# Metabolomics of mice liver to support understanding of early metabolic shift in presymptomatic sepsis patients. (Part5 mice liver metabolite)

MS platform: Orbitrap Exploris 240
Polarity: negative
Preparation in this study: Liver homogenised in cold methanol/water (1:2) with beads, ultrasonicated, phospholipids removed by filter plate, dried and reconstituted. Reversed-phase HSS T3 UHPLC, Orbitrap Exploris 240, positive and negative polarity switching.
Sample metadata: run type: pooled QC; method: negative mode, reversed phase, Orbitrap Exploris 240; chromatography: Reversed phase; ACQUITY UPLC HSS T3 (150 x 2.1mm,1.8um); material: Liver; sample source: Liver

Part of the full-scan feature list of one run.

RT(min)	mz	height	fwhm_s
7.56	294.065	7.5e4	5
7.58	417.213	8.7e4	3
7.59	250.976	2.6e5	3
7.59	134.987	1.7e5	3
7.59	345.155	1.3e5	3
7.59	152.035	9.7e4	3
7.59	287.150	6.9e4	3
7.60	102.949	2.9e5	4
7.61	102.934	6.5e4	6
7.63	221.082	9.6e4	3
7.63	225.113	7.5e4	3
7.63	251.096	4.5e4	3
7.65	399.977	4.5e4	9
7.67	241.145	4.9e4	8
7.68	431.229	2.3e5	3
7.68	413.191	8.3e4	3
7.69	329.085	1.4e5	3
7.71	102.934	5.5e4	6
7.72	199.134	2.0e5	3
7.72	387.099	1.9e5	3
7.72	249.113	1.3e5	4
7.72	173.118	1.1e5	5
7.72	283.101	5.8e4	3
7.72	152.978	4.9e4	38
7.73	298.047	1.9e5	3
7.73	299.044	1.2e5	3
7.73	405.942	1.1e5	4
7.73	315.058	9.7e4	4
7.73	223.028	9.5e4	5
7.73	429.051	8.0e4	4
7.73	411.980	7.2e4	3
7.73	426.952	6.0e4	3
7.73	498.785	4.0e4	17
7.74	281.027	1.6e5	3
7.74	227.129	9.0e4	3
7.74	440.041	5.6e4	3
7.74	211.134	5.3e4	6
7.74	84.991	4.2e4	92
7.76	426.968	1.3e5	3
7.76	416.207	1.0e5	3
7.76	348.220	6.7e4	3
7.77	385.164	4.3e4	9
7.77	327.164	4.1e4	4
7.79	459.981	1.7e5	3
7.79	316.948	1.2e5	77
7.79	253.145	9.8e4	3
7.79	384.861	8.2e4	18
7.80	193.087	9.7e4	3
7.80	362.941	6.2e4	65
7.80	462.888	5.5e4	4
7.81	542.822	8.9e4	79
7.81	471.837	5.5e4	38
7.82	102.934	7.5e4	6
7.82	442.167	5.5e4	20
7.82	464.803	4.9e4	43
7.82	507.876	4.1e4	28
7.82	744.784	4.0e4	14
7.83	451.970	2.5e5	3
7.83	363.924	1.9e5	3
7.83	355.029	1.8e5	3
7.83	371.958	1.8e5	3
7.83	370.003	1.7e5	3
7.83	447.981	1.4e5	3
7.83	365.922	1.3e5	3
7.83	427.989	1.3e5	3
7.83	400.972	1.3e5	3
7.83	484.915	1.1e5	3
7.83	377.947	9.5e4	3
7.83	386.931	9.3e4	3
7.83	239.060	8.3e4	3
7.83	328.956	7.0e4	3
7.83	173.118	6.6e4	4
7.83	433.965	6.3e4	3
7.83	102.957	4.2e4	48
7.84	328.904	8.7e4	78
7.84	171.947	6.9e4	5
7.85	229.144	1.1e5	3
7.85	151.884	7.0e4	14
7.85	294.954	5.6e4	9
7.85	660.824	5.3e4	6
7.85	738.767	4.3e4	20
7.87	197.963	1.3e5	87
7.87	315.229	6.7e4	3
7.87	102.933	6.5e4	5
7.89	489.825	4.5e4	18
7.90	315.182	8.9e4	3
7.90	515.823	6.0e4	7
7.90	207.931	5.8e4	25
7.90	406.862	5.5e4	16
7.90	410.812	4.7e4	7
7.91	488.238	2.6e5	3
7.91	420.250	9.2e4	3
7.91	459.981	7.6e4	3
7.92	219.951	7.6e4	20
7.93	396.891	9.3e4	78
7.93	198.932	5.3e4	74
7.93	544.819	4.0e4	72
7.94	474.835	1.4e5	76
7.94	384.935	6.2e4	42
7.94	452.923	5.9e4	33
7.94	393.894	4.6e4	60
7.95	530.866	6.8e4	46
7.95	610.810	5.1e4	69
7.96	438.099	1.8e5	3
7.96	407.169	9.3e4	4
7.96	223.134	6.6e4	3
7.96	430.067	5.9e4	3
7.96	257.919	4.5e4	32
7.96	236.105	4.4e4	3
7.96	260.917	4.2e4	68
7.97	428.070	1.9e5	3
7.97	239.067	1.1e5	4
7.97	418.041	8.6e4	3
7.97	420.038	4.7e4	3
7.97	451.076	4.5e4	4
7.99	102.933	7.2e4	9
8.00	435.206	9.4e4	5
8.00	406.847	5.8e4	76
8.01	294.880	4.9e4	55
8.02	239.129	3.0e5	3
8.02	195.139	8.1e4	3
8.02	271.893	7.2e4	61
8.02	330.899	4.2e4	47
8.02	416.076	4.0e4	4
8.03	130.944	2.7e5	85
8.03	331.249	2.4e5	3
8.03	223.901	1.0e5	23
8.03	463.967	6.9e4	6
8.03	174.951	4.8e4	34
8.03	437.222	4.0e4	5
8.04	473.996	1.6e5	7
8.04	281.903	6.8e4	14
8.04	175.942	5.2e4	48
8.04	380.922	4.0e4	67
8.05	429.988	2.5e5	3
8.05	419.959	1.7e5	3
8.05	243.160	1.6e5	3
8.05	373.953	9.1e4	4
8.05	194.082	8.7e4	3
8.05	401.993	6.6e4	3
8.05	534.781	5.7e4	56
8.05	142.929	4.0e4	5
8.06	219.951	9.9e4	7
8.06	102.934	8.7e4	9
8.07	530.792	4.7e4	28
8.08	487.993	5.2e4	3
8.08	302.874	4.5e4	5
8.08	87.925	4.3e4	12
8.10	601.323	1.1e5	3
8.10	622.761	5.5e4	25
8.10	496.790	4.1e4	47
8.11	334.010	1.3e5	3
8.11	362.049	9.9e4	3
8.11	462.805	9.6e4	78
8.11	382.012	8.1e4	3
8.11	676.797	7.2e4	78
8.11	754.739	5.3e4	45
8.12	390.044	2.8e5	3
8.12	380.015	2.8e5	3
8.12	540.821	2.1e5	80
8.12	344.038	1.4e5	3
8.12	227.165	1.3e5	3
8.12	336.026	9.6e4	3
8.12	195.874	9.1e4	26
8.12	592.837	6.9e4	53
8.12	376.064	5.3e4	3
8.13	346.054	1.3e5	3
8.13	688.752	7.2e4	58
8.13	394.085	6.8e4	3
8.13	250.884	4.6e4	64
8.14	411.306	9.6e4	3
8.14	316.875	8.0e4	78
8.14	216.883	6.6e4	33
8.14	446.906	6.5e4	51
8.14	478.777	4.8e4	92
8.15	386.859	4.0e4	16
8.15	582.881	3.9e4	15
8.16	242.944	1.9e5	75
8.16	598.854	5.2e4	72
8.17	204.018	5.2e4	44
8.18	443.831	1.6e5	58
8.18	163.847	1.3e5	49
8.18	209.834	1.1e5	49
8.18	550.799	4.6e4	4
8.19	233.861	8.3e4	55
8.21	494.790	9.7e4	59
8.21	276.874	6.3e4	9
8.21	436.132	4.9e4	45
8.21	486.786	4.9e4	67
8.21	624.755	4.7e4	65
8.21	87.925	4.3e4	15
8.21	402.867	4.2e4	57
8.22	102.933	7.6e4	6
8.22	295.137	5.3e4	7
8.22	446.161	5.3e4	56
8.22	437.222	5.1e4	9
8.22	432.065	4.2e4	3
8.22	766.695	4.0e4	10
8.23	289.895	4.4e4	38
8.24	141.913	4.4e4	66
8.25	252.916	2.8e5	8
8.25	289.934	2.7e5	48
8.25	115.921	2.7e5	3
8.25	238.937	1.7e5	38
8.25	99.926	1.7e5	6
8.25	98.939	1.4e5	3
8.25	242.887	1.3e5	14
8.25	219.951	1.2e5	28
8.25	338.874	1.2e5	3
8.25	223.901	1.1e5	9
8.25	131.951	9.4e4	55
8.25	200.859	9.2e4	9
8.25	83.931	8.2e4	5
8.25	146.931	8.1e4	39
8.25	106.944	6.9e4	12
8.25	88.933	6.2e4	20
8.25	324.835	6.2e4	62
8.25	132.923	5.7e4	11
8.25	350.858	4.4e4	5
8.25	474.192	4.2e4	17
8.25	524.775	4.0e4	55
8.25	223.951	4.0e4	9
8.26	241.914	7.1e4	4
8.26	342.854	3.9e4	40
8.27	193.877	2.9e5	61
8.27	160.842	1.9e5	65
8.27	462.878	1.1e5	81
8.28	470.979	1.9e5	3
8.28	456.006	1.5e5	3
8.28	608.809	1.3e5	76
8.28	153.900	1.2e5	63
8.28	525.988	1.2e5	3
8.28	470.838	7.0e4	76
8.28	476.831	6.1e4	29
8.28	508.874	5.1e4	62
8.30	223.900	1.1e5	5
8.30	175.961	5.0e4	18
8.32	529.802	2.1e5	3
8.32	239.903	1.1e5	41
8.32	515.823	8.7e4	7
8.32	102.933	7.5e4	7
8.32	136.902	6.9e4	49
8.32	410.812	5.6e4	18
8.32	406.862	5.4e4	7
8.34	185.845	1.4e5	61
8.35	219.845	6.0e4	51
8.36	163.897	1.3e5	3
8.36	346.864	5.1e4	64
8.37	222.950	9.3e4	49
8.37	163.978	5.7e4	38
8.37	222.901	5.0e4	37
8.37	324.881	4.8e4	57
8.37	766.696	4.2e4	4
8.38	484.789	9.7e4	72
8.38	686.752	9.0e4	72
8.38	102.934	7.2e4	5
8.38	589.761	6.6e4	26
8.38	411.881	6.2e4	65
8.38	235.858	5.5e4	55
8.38	747.692	4.5e4	61
8.39	226.900	7.0e4	47
8.39	189.858	6.7e4	43
8.39	162.893	5.6e4	48
8.39	308.864	5.4e4	61
8.40	489.825	5.0e4	30
8.40	505.801	4.7e4	48
8.40	89.941	4.1e4	7
8.41	343.260	2.4e5	4
8.41	440.886	6.7e4	69
8.41	437.221	4.6e4	3
8.43	524.849	1.0e5	74
8.43	207.976	5.0e4	51
8.43	251.938	4.4e4	21
8.44	328.213	1.6e5	3
8.44	191.932	6.0e4	11
8.44	286.051	5.3e4	3
8.45	657.749	4.3e4	38
8.45	141.868	4.1e4	22
8.46	312.851	8.5e4	26
8.46	327.831	4.4e4	67
8.46	541.824	4.1e4	37
8.47	178.911	4.1e4	55
8.48	299.234	8.5e4	3
8.48	102.934	7.3e4	8
8.48	237.873	5.2e4	48
8.49	297.827	9.1e4	45
8.49	670.780	6.6e4	36
8.49	184.856	5.7e4	43
8.49	172.894	5.0e4	42
8.50	420.841	2.8e5	5
8.50	279.906	2.7e5	39
8.50	157.899	2.5e5	55
8.50	123.902	2.3e5	56
8.50	488.829	1.7e5	3
8.50	129.867	1.5e5	54
8.50	240.872	1.3e5	55
8.50	122.894	1.2e5	37
8.50	293.885	1.2e5	26
8.50	223.901	1.1e5	11
8.50	114.918	1.1e5	55
8.50	213.873	1.1e5	47
8.50	371.901	1.0e5	74
8.50	439.888	8.3e4	64
8.50	406.862	6.6e4	5
8.50	387.287	6.6e4	3
8.50	601.762	6.5e4	72
8.50	263.866	6.3e4	32
8.50	523.775	5.5e4	22
8.50	197.902	5.5e4	24
8.50	103.920	5.2e4	49
8.50	295.882	4.7e4	18
8.50	573.788	4.5e4	7
8.50	271.874	4.4e4	24
8.51	333.136	1.9e5	3
8.51	350.125	1.7e5	3
8.51	133.907	1.6e5	54
8.51	521.774	1.3e5	49
8.51	214.867	1.2e5	51
8.51	401.123	1.2e5	3
8.51	411.078	6.2e4	3
8.51	547.054	4.6e4	3
8.51	231.871	4.5e4	34
8.51	221.842	3.9e4	19
8.52	193.857	7.7e4	18
8.52	245.887	7.1e4	52
8.52	269.877	6.1e4	17
8.52	199.900	4.2e4	54
8.53	266.896	4.6e4	43
8.53	556.720	4.4e4	40
8.55	476.776	1.8e5	80
8.55	724.703	6.0e4	55
8.55	624.707	4.7e4	51
8.56	223.901	1.2e5	17
8.56	526.851	5.3e4	54
8.56	161.894	4.8e4	54
8.56	309.153	4.7e4	9
8.56	155.897	4.6e4	46
8.56	188.888	4.0e4	4
8.57	243.890	1.9e5	57
8.57	226.892	1.6e5	55
8.57	365.140	1.6e5	7
8.57	102.933	7.7e4	3
8.57	433.128	7.2e4	4
8.57	173.909	6.3e4	44
8.57	619.767	5.3e4	15
8.57	511.071	5.2e4	7
8.57	289.895	4.9e4	20
8.57	191.931	4.7e4	5
8.57	160.893	4.5e4	28
8.58	792.690	9.4e4	59
8.58	164.836	6.7e4	30
8.58	382.130	5.3e4	8
8.58	443.083	4.9e4	8
8.58	501.115	4.2e4	5
8.58	474.781	4.0e4	72
8.59	219.863	1.6e5	55
8.59	230.843	1.0e5	50
8.59	656.715	8.4e4	40
8.59	191.860	7.3e4	37
8.59	93.909	5.8e4	35
8.59	165.933	4.9e4	37
8.59	556.765	4.4e4	72
8.59	426.829	4.2e4	18
8.60	119.908	3.0e5	3
8.60	169.925	2.5e5	57
8.60	158.908	2.1e5	55
8.60	99.926	2.0e5	3
8.60	143.935	2.0e5	58
8.60	98.939	1.6e5	3
8.60	134.895	1.5e5	3
8.60	200.859	1.5e5	4
8.60	91.912	1.4e5	57
8.60	212.911	1.4e5	3
8.60	145.923	1.3e5	3
8.60	219.951	1.1e5	11
8.60	183.856	9.7e4	3
8.60	121.904	9.6e4	3
8.60	228.908	8.1e4	22
8.60	142.929	7.6e4	2
8.60	209.923	7.6e4	47
8.60	302.912	7.4e4	30
8.60	127.942	6.8e4	7
8.60	146.935	6.0e4	55
8.60	174.926	5.9e4	10
8.60	283.856	5.7e4	47
8.60	410.812	5.5e4	10
8.60	126.874	4.8e4	26
8.60	285.853	4.7e4	29
8.60	124.891	4.3e4	26
8.60	458.862	4.2e4	30
8.60	474.192	4.0e4	9
8.61	190.933	6.6e4	56
8.61	210.867	6.6e4	59
8.61	339.807	5.6e4	34
8.61	586.818	5.4e4	44
8.61	205.883	5.3e4	24
8.62	618.764	2.2e5	78
8.62	183.848	1.9e5	36
8.62	349.836	1.8e5	61
8.62	220.896	1.0e5	11
